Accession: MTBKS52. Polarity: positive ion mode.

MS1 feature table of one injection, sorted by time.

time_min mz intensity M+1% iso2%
1.24 148.059 3.7e1 - -
1.24 130.968 1.5e1 - -
1.24 486.042 9.6e0 - -
1.24 186.958 8.1e0 - -
1.25 169.011 2.1e1 - -
1.25 231.007 8.1e0 - -
1.27 514.123 2.6e1 - -
1.27 306.000 1.6e1 - -
1.28 174.073 3.0e1 - -
1.28 383.082 2.8e1 - -
1.28 143.964 1.5e1 - -
1.28 101.022 1.4e1 - -
1.29 114.969 1.2e1 - -
1.29 367.078 8.9e0 - -
1.30 127.036 2.3e1 - -
1.31 130.050 3.0e1 - -
1.31 356.158 2.2e1 - -
1.31 128.034 1.0e1 - -
1.31 204.088 7.1e0 - -
1.32 136.063 4.3e1 - -
1.32 115.039 1.7e1 - -
1.32 173.093 1.1e1 - -
1.32 110.007 7.1e0 - -
1.34 365.107 3.4e1 - -
1.34 124.041 2.7e1 - -
1.34 275.996 2.4e1 - -
1.34 148.066 2.2e1 - -
1.34 366.099 8.7e0 - -
1.34 113.024 1.3e1 - -
1.34 314.966 7.1e0 - -
1.34 143.969 7.1e0 - -
1.35 148.061 2.0e1 - -
1.35 286.942 7.1e0 - -
1.36 113.966 3.0e1 - -
1.36 202.956 6.1e0 - -
1.37 130.049 2.5e1 - -
1.37 128.951 2.1e1 - -
1.37 157.016 2.0e1 - -
1.37 118.088 1.2e1 - -
1.38 102.089 9.1e0 - -
1.39 128.948 2.1e1 - -
1.40 130.967 2.3e1 - -
1.40 434.977 9.1e0 - -
1.43 127.037 1.9e1 - -
1.44 104.053 4.3e1 - -
1.44 134.039 1.6e1 - -
1.45 463.965 8.1e0 - -
1.45 461.974 1.3e1 - -
1.46 113.963 2.2e1 - -
1.46 287.975 1.2e1 - -
1.46 102.056 8.1e0 - -
1.46 111.004 8.1e0 - -
1.47 104.107 2.3e1 - -
1.47 137.048 9.4e0 - -
1.49 134.049 1.1e1 - -
1.49 256.127 1.0e1 - -
1.50 141.021 2.5e1 - -
1.50 102.093 1.2e1 - -
1.50 118.088 1.0e1 - -
1.50 143.954 1.0e1 - -
1.51 113.023 3.6e1 - -
1.51 125.022 2.8e1 - -
1.51 261.060 1.2e1 - -
1.51 449.978 4.1e1 - -
1.51 588.056 1.2e1 - -
1.51 426.015 1.1e1 - -
1.52 450.982 3.4e1 - -
1.52 227.011 3.3e1 - -
1.52 222.061 2.9e1 - -
1.52 123.009 1.2e1 - -
1.53 449.966 3.3e1 - -
1.53 395.991 9.1e0 - -
1.54 409.017 4.4e1 - -
1.54 589.065 2.3e1 - -
1.54 431.949 7.8e0 - -
1.55 590.084 8.1e0 - -
1.56 111.008 4.2e1 - -
1.56 230.993 3.0e1 - -
1.56 147.027 2.9e1 - -
1.56 347.975 9.7e0 - -
1.56 485.012 8.1e0 - -
1.56 189.044 1.4e1 - -
1.56 187.107 1.0e1 - -
1.56 410.006 9.1e0 - -
1.57 157.014 4.1e1 - -
1.57 201.953 3.3e1 - -
1.57 391.975 1.7e1 - -
1.57 148.063 1.5e1 - -
1.58 263.954 2.7e1 - -
1.59 158.962 3.0e1 - -
1.59 143.957 1.3e1 - -
1.61 102.090 1.3e1 - -
1.61 114.968 7.2e0 - -
1.61 281.041 6.1e0 - -
1.61 308.082 6.1e0 - -
1.63 135.943 7.1e0 - -
1.64 202.948 8.1e0 - -
1.65 406.149 1.1e1 - -
1.66 130.051 5.4e1 - -
1.66 117.939 1.3e1 - -
1.66 189.043 9.1e0 - -
1.67 102.095 1.1e1 - -
1.69 348.066 3.4e1 - -
1.69 544.092 8.6e0 - -
1.70 153.039 9.1e0 - -
1.71 130.967 3.2e1 - -
1.71 328.573 6.1e0 - -
1.72 275.998 1.4e1 - -
1.73 115.040 7.2e0 - -
1.73 139.969 6.7e0 - -
1.73 128.952 3.1e1 - -
1.73 127.039 1.6e1 - -
1.73 355.069 6.1e0 - -
1.74 157.016 1.0e1 - -
1.75 143.034 1.2e1 - -
1.75 160.106 6.1e0 - -
1.76 307.082 3.8e1 - -
1.78 124.049 4.2e1 - -
1.79 121.065 3.6e1 - -
1.79 556.118 2.2e1 - -
1.80 206.017 1.2e1 - -
1.81 697.083 2.7e1 - -
1.81 323.582 2.1e1 - -
1.81 338.095 1.3e1 - -
1.81 104.107 1.1e1 - -
1.81 118.942 8.1e0 - -
1.83 114.051 9.1e0 - -
1.83 158.964 4.9e1 - -
1.83 333.134 3.0e1 - -
1.84 141.960 5.2e1 - -
1.85 130.965 2.4e1 - -
1.85 128.953 2.2e1 - -
1.85 542.041 1.2e1 - -
1.86 205.032 2.5e1 - -
1.87 184.977 1.0e1 - -
1.88 538.125 4.8e1 - -
1.88 308.583 1.8e1 - -
1.89 269.164 4.9e1 - -
1.89 189.955 4.4e1 - -
1.89 666.057 4.1e1 - -
1.89 298.562 3.9e1 - -
1.89 290.987 3.3e1 - -
1.89 381.091 1.2e1 - -
1.89 411.023 1.1e1 - -
1.89 242.558 1.0e1 - -
1.89 666.067 4.7e1 63 -
1.89 298.569 3.4e1 - -
1.89 275.566 3.2e1 - -
1.89 199.945 1.4e1 - -
1.89 218.960 1.1e1 - -
1.90 152.056 3.3e1 - -
1.90 159.029 2.1e1 - -
1.90 139.022 7.1e0 - -
1.91 171.991 8.1e0 - -
1.92 113.965 5.3e1 - -
1.92 217.956 3.0e1 - -
1.92 159.036 1.3e1 - -
1.92 145.966 7.5e0 - -
1.93 189.124 2.9e1 - -
1.93 188.055 2.0e1 - -
1.94 169.014 3.0e1 - -
1.99 186.952 1.2e1 - -
2.00 121.063 2.5e1 - -
2.00 115.970 7.1e0 - -
2.00 241.153 5.0e1 - -
2.02 229.155 4.4e1 - -
2.02 194.121 8.1e0 - -
2.03 130.053 1.8e1 - -
2.04 102.090 8.3e0 - -
2.05 116.071 3.5e1 - -
2.08 116.068 1.6e1 - -
2.09 115.962 8.7e0 - -
2.10 322.080 1.7e1 - -
2.10 157.999 1.6e1 - -
2.10 143.112 1.1e1 - -
2.10 102.018 6.5e0 - -
2.12 142.969 1.0e1 - -
2.13 184.060 2.4e1 - -
2.13 241.158 2.1e1 - -
2.13 140.997 6.1e0 - -
2.15 307.080 2.7e1 - -
2.15 102.093 8.1e0 - -
2.15 179.069 6.1e0 - -
2.16 130.051 1.2e1 - -
2.16 422.109 2.7e1 - -
2.16 100.508 8.1e0 - -
2.17 230.163 2.5e1 - -
2.18 123.050 1.3e1 - -
2.18 143.037 1.3e1 - -
2.18 151.040 6.6e0 - -
2.18 304.162 6.1e0 - -
2.19 111.979 1.1e1 - -
2.20 574.136 1.6e1 - -
2.20 182.974 9.1e0 - -
2.21 568.139 4.9e1 - -
2.21 145.045 6.8e0 - -
2.22 117.933 7.1e0 - -
2.22 143.964 9.1e0 - -
2.23 114.978 7.8e0 - -
2.23 100.511 7.0e0 - -
2.24 141.960 5.3e1 - -
2.24 102.089 1.2e1 - -
2.27 130.968 4.6e1 - -
2.28 177.100 3.3e1 - -
2.28 111.983 1.0e1 - -
2.28 115.961 7.1e0 - -
2.29 203.142 2.9e1 - -
2.29 111.017 1.6e1 - -
2.29 192.086 1.3e1 - -
2.29 117.936 9.1e0 - -
2.30 157.033 6.1e0 - -
2.31 143.959 8.1e0 - -
2.32 141.961 5.1e1 - -
2.32 310.154 6.1e0 - -
2.33 189.121 3.7e1 - -
2.33 158.009 2.0e1 - -
2.33 100.507 8.1e0 - -
2.34 253.122 9.1e0 - -
2.35 115.968 1.3e1 - -
2.37 179.051 2.3e1 - -
2.37 342.165 1.0e1 - -
2.38 145.930 1.2e1 - -
2.38 102.013 9.7e0 - -
2.38 348.174 7.3e0 - -
2.40 217.157 4.3e1 - -
2.40 111.015 1.5e1 - -
2.41 113.964 5.4e1 - -
2.42 159.965 1.0e1 - -
2.43 322.089 9.1e0 - -
2.44 143.039 8.1e0 - -
2.45 128.952 4.6e1 - -
2.47 187.063 1.9e1 - -
2.48 171.992 6.8e0 - -
2.49 141.960 4.7e1 - -
2.49 156.968 7.4e0 - -
2.51 114.975 9.1e0 - -
2.51 117.935 7.1e0 - -
2.52 102.088 9.1e0 - -
2.54 186.959 2.4e1 - -
2.55 154.991 7.1e0 - -
2.55 103.057 2.7e1 - -
2.56 131.050 4.9e1 - -
2.56 149.061 2.7e1 - -
2.57 165.963 6.2e0 - -
2.58 102.009 9.1e0 - -
2.59 112.954 1.4e1 - -
2.60 141.962 5.1e1 - -
2.60 137.061 4.9e1 - -
2.61 102.013 1.1e1 - -
2.62 112.959 1.2e1 - -
2.63 141.958 5.3e1 - -
2.63 130.966 4.2e1 - -
2.63 130.010 1.3e1 - -
2.65 200.140 1.4e1 - -
2.65 148.060 8.1e0 - -
2.66 369.994 4.4e1 - -
2.66 203.142 4.1e1 - -
2.66 157.135 1.2e1 - -
2.66 143.962 7.1e0 - -
2.67 137.022 1.8e1 - -
2.68 165.054 2.0e1 - -
2.68 433.191 1.3e1 - -
2.68 102.092 1.0e1 - -
2.68 114.970 8.1e0 - -
2.70 171.995 6.5e0 - -
2.71 130.970 4.6e1 - -
2.71 455.158 1.4e1 - -
2.72 422.154 3.5e1 - -
2.73 158.006 3.0e1 - -
2.74 173.130 2.4e1 - -
2.74 406.133 7.1e0 - -
2.77 251.070 1.7e1 - -
2.77 130.967 4.8e1 - -
2.77 111.980 1.1e1 - -
2.77 112.015 7.1e0 - -
2.79 259.041 3.4e1 - -
2.79 330.996 2.4e1 - -
2.79 185.131 9.0e0 - -
2.80 243.136 2.0e1 - -
2.81 128.953 4.4e1 - -
2.81 158.000 3.0e1 - -
2.82 120.081 9.1e0 - -
2.85 186.960 3.3e1 - -
2.86 375.209 6.1e0 - -
2.87 259.040 4.6e1 - -
2.87 159.032 3.1e1 - -
2.87 231.967 1.8e1 - -
2.88 220.046 8.1e0 - -
2.88 189.124 3.3e1 - -
2.88 114.972 1.1e1 - -
2.88 171.997 7.1e0 - -
2.89 141.959 4.1e1 - -
2.91 130.007 1.4e1 - -
2.91 110.017 8.1e0 - -
2.92 235.143 2.0e1 - -
2.92 159.965 7.1e0 - -
2.93 398.018 7.1e0 - -
2.94 135.103 3.1e1 - -
2.94 143.963 9.1e0 - -
2.94 159.968 7.1e0 - -
2.95 243.130 3.5e1 - -
2.95 112.016 8.2e0 - -
2.98 100.508 1.0e1 - -
2.99 186.953 2.1e1 - -
2.99 115.961 1.1e1 - -
3.01 116.069 6.4e0 - -
3.04 113.962 5.5e1 - -
3.04 136.063 7.1e0 - -
3.07 110.014 9.1e0 - -
3.08 117.935 7.1e0 - -
3.09 102.089 1.2e1 - -
3.09 102.013 1.0e1 - -
3.10 141.960 4.4e1 - -
3.10 272.129 7.3e0 - -
3.11 229.155 5.3e1 - -
3.12 114.969 1.3e1 - -
3.13 112.012 9.5e0 - -
3.14 111.019 2.6e1 - -
3.15 110.020 9.1e0 - -
3.16 130.007 1.5e1 - -
3.19 110.017 1.2e1 - -
3.20 192.068 1.7e1 - -
3.20 112.962 7.1e0 - -
3.21 186.956 2.3e1 - -
3.21 130.059 1.1e1 - -
3.22 128.949 3.6e1 - -
3.22 303.133 1.1e1 - -
3.22 574.259 8.1e0 - -
3.23 207.064 4.3e1 - -
3.23 102.093 1.0e1 - -
3.23 459.060 9.1e0 - -
3.23 434.151 8.1e0 - -
3.23 143.959 7.1e0 - -
3.23 182.957 6.1e0 - -
3.24 406.128 3.8e1 - -
3.24 250.074 7.1e0 - -
3.25 411.078 1.7e1 - -
3.26 102.015 1.5e1 - -
3.28 111.021 2.1e1 - -
3.31 186.957 2.8e1 - -
3.31 100.509 1.1e1 - -
3.31 110.019 9.1e0 - -
3.31 112.018 9.0e0 - -
3.32 277.125 2.3e1 - -
3.32 111.982 1.8e1 - -
3.32 394.185 9.1e0 - -
3.32 171.984 8.1e0 - -
3.33 513.058 2.4e1 - -
3.33 145.934 1.1e1 - -
3.35 111.018 2.5e1 - -
3.35 568.270 7.1e0 - -
3.37 232.185 8.8e0 - -
3.37 128.950 3.9e1 - -
3.37 731.149 1.8e1 - -
3.38 102.011 1.3e1 - -
3.38 102.088 1.0e1 - -
3.41 599.151 1.6e1 - -
3.41 155.000 7.9e0 - -
3.42 100.509 7.1e0 - -
3.42 112.958 1.0e1 - -
3.42 236.934 7.1e0 - -
3.45 128.955 4.3e1 - -
3.45 143.957 6.1e0 - -
3.46 114.971 1.6e1 - -
3.46 169.992 6.1e0 - -
3.47 111.987 1.0e1 - -
3.47 102.093 9.1e0 - -
3.47 235.082 7.1e0 - -
3.48 787.228 5.6e1 - -
3.48 100.505 7.4e0 - -
3.48 186.956 2.5e1 - -
3.50 115.966 2.0e1 - -
3.51 111.021 2.9e1 - -
3.51 112.017 1.1e1 - -
3.51 391.206 7.1e0 - -
3.53 145.930 1.0e1 - -
3.53 114.976 7.1e0 - -
3.54 111.018 2.1e1 - -
3.55 457.105 2.2e1 - -
3.55 130.011 1.7e1 - -
3.55 110.017 1.2e1 - -
3.55 142.972 6.1e0 - -
3.56 417.234 9.1e0 - -
3.56 102.086 8.4e0 - -
3.57 457.114 2.6e1 - -
3.57 111.987 1.4e1 - -
3.59 112.013 8.1e0 - -
3.61 634.060 2.9e1 - -
3.62 608.098 4.3e1 - -
3.62 1162.279 3.6e1 - -
3.62 154.999 9.9e0 - -
3.62 156.971 9.1e0 - -
3.65 158.005 2.3e1 - -
3.65 501.128 2.2e1 - -
3.66 186.958 2.5e1 - -
3.67 111.018 2.7e1 - -
3.67 295.165 2.6e1 - -
3.67 102.089 1.3e1 - -
3.68 727.193 2.2e1 - -
3.70 111.983 1.3e1 - -
